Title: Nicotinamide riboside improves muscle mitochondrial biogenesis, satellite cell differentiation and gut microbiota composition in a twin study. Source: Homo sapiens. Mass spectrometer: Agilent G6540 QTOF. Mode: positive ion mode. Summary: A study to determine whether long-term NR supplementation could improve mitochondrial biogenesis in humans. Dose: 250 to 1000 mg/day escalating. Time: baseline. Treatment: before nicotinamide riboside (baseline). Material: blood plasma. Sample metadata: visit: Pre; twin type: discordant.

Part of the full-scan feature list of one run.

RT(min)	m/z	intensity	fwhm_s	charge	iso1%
12.32	306.277	5.2e2	20	-	-
12.33	133.077	6.1e2	23	-	-
12.33	142.097	4.2e2	7	-	-
12.33	318.313	4.2e2	7	-	-
12.34	126.110	7.2e2	3	-	-
12.34	688.514	4.8e2	8	-	-
12.34	566.566	4.7e2	4	-	-
12.35	484.408	5.0e2	7	-	-
12.36	244.263	4.8e2	16	-	-
12.36	318.025	3.9e2	6	-	-
12.37	394.160	7.1e2	10	-	-
12.38	347.315	7.0e2	16	-	-
12.38	288.250	5.9e2	6	-	-
12.38	352.315	4.2e2	6	-	-
12.38	349.295	4.1e2	6	-	-
12.39	198.158	5.1e2	7	-	-
12.39	85.076	4.6e2	7	-	-
12.39	288.226	4.5e2	7	-	-
12.39	392.341	4.4e2	8	-	-
12.41	378.329	9.9e2	5	-	-
12.41	601.467	6.5e2	7	-	-
12.41	172.098	5.3e2	7	-	-
12.41	786.200	4.3e2	7	-	-
12.41	586.452	3.9e2	13	-	-
12.41	732.555	3.8e2	6	-	-
12.42	290.285	5.3e2	9	-	-
12.43	169.133	4.7e2	9	-	-
12.45	462.324	6.4e2	4	-	-
12.45	223.215	5.9e2	6	-	-
